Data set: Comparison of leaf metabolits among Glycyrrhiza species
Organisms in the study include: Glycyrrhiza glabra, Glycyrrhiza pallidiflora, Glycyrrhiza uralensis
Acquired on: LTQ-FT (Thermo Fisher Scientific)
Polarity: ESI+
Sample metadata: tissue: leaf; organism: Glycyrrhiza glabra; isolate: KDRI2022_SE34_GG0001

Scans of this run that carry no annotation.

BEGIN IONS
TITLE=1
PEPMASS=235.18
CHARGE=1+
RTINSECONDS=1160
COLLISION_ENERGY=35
86.10 100
END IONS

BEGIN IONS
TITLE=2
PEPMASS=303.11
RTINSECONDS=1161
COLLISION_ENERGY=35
141.06 100
267.14 49
285.11 20
165.15 19
207.05 13
183.11 11
249.05 6
END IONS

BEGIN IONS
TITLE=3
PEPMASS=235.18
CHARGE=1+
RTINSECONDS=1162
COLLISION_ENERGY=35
86.10 100
END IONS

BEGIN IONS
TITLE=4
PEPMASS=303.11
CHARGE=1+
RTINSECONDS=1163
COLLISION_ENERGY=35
141.08 100
267.01 48
285.09 16
165.11 15
207.12 13
183.14 11
249.13 6
END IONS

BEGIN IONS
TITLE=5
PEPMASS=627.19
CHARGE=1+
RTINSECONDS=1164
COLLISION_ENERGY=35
608.29 100
609.32 64
414.32 40
325.15 21
478.19 14
413.24 13
594.26 11
396.30 10
415.44 9
347.22 6
475.31 5
595.20 5
610.45 5
END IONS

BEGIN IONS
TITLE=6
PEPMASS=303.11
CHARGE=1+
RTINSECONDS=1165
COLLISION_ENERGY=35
141.08 100
267.02 49
285.09 21
165.17 16
207.07 15
183.07 11
249.12 5
END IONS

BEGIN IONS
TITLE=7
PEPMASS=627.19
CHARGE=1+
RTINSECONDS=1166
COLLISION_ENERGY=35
608.28 100
609.34 49
325.11 33
414.25 28
413.28 18
396.30 12
594.39 10
415.27 6
395.21 6
478.26 6
610.47 5
595.32 5
382.37 4
END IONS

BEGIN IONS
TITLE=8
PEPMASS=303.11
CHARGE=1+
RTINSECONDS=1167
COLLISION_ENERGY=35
141.06 100
267.02 45
285.08 24
165.08 16
207.05 14
183.04 11
249.14 6
END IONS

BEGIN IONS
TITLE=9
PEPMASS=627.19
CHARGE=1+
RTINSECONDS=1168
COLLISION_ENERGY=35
608.30 100
609.29 58
414.23 29
325.11 23
413.18 16
396.31 13
594.21 12
416.33 8
415.21 8
478.42 7
395.34 6
595.25 5
610.34 5
397.30 5
450.31 4
END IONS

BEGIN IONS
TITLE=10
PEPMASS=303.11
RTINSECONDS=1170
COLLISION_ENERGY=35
141.08 100
285.09 54
267.02 52
165.11 17
207.12 14
183.07 11
249.15 7
181.14 5
END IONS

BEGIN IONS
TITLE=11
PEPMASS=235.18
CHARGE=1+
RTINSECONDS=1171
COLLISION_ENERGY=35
86.11 100
END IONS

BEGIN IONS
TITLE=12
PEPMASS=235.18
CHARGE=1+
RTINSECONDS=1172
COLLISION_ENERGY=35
86.10 100
END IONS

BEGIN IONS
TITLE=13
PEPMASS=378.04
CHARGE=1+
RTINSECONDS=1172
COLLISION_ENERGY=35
309.97 100
END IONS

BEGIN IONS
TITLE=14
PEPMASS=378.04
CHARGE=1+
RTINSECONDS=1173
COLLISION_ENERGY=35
309.98 100
END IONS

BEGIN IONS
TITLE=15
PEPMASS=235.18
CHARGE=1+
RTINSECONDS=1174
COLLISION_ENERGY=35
86.12 100
END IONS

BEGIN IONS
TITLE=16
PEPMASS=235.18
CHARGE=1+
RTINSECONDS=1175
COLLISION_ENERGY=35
86.11 100
END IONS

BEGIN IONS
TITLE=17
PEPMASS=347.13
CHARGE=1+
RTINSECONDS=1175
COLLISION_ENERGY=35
301.14 100
285.14 26
185.09 20
203.08 12
329.14 5
END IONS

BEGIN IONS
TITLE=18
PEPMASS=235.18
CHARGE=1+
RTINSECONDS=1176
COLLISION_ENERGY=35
86.12 100
END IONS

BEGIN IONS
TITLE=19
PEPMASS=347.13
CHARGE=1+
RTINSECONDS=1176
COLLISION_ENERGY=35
301.14 100
285.15 26
185.08 21
203.16 13
329.15 5
END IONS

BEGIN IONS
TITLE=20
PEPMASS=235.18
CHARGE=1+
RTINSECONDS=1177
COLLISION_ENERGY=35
86.09 100
END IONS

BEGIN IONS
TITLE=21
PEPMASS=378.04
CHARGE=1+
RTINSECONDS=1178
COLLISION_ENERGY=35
309.97 100
END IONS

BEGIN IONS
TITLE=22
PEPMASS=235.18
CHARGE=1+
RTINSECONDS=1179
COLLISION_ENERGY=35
86.10 100
END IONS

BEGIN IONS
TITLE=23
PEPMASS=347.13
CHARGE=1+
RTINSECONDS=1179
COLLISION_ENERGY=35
301.17 100
285.14 25
185.08 20
203.09 13
329.19 5
END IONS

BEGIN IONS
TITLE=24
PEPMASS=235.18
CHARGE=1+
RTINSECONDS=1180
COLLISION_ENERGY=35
86.09 100
END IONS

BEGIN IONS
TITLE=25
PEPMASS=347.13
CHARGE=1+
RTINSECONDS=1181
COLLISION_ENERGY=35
301.16 100
285.15 26
185.10 20
203.11 13
329.17 5
END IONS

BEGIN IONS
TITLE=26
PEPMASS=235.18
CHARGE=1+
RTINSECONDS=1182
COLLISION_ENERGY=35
86.10 100
END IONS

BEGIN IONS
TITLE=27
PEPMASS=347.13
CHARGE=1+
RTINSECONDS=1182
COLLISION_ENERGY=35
301.13 100
285.15 25
185.09 20
203.09 12
329.23 5
END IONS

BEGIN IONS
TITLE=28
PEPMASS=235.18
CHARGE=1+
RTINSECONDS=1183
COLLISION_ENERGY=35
86.10 100
END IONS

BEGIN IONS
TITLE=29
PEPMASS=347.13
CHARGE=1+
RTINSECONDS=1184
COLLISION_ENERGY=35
301.12 100
285.13 26
185.08 20
203.09 12
329.18 5
END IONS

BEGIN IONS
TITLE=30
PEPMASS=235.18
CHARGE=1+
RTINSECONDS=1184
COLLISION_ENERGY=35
86.12 100
END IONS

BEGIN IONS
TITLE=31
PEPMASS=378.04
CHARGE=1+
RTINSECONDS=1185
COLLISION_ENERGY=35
309.98 100
END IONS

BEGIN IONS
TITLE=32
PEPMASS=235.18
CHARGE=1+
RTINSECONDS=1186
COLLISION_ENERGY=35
86.10 100
END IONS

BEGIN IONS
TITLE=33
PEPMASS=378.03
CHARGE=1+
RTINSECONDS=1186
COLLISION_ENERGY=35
309.97 100
END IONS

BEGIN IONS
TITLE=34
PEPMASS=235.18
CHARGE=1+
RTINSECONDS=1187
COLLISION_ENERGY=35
86.12 100
END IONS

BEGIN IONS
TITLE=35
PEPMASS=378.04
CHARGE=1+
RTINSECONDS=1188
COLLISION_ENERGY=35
309.97 100
END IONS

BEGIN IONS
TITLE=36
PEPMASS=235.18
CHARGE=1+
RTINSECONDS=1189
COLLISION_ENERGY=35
86.10 100
END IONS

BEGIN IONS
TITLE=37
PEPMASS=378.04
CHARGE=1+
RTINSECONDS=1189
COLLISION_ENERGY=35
309.99 100
END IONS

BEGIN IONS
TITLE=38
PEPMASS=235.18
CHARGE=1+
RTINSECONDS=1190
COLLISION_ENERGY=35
86.09 100
END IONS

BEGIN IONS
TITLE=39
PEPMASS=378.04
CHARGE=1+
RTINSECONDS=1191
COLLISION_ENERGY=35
309.98 100
END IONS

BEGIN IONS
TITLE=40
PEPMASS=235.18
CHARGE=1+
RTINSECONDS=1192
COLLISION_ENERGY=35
86.09 100
END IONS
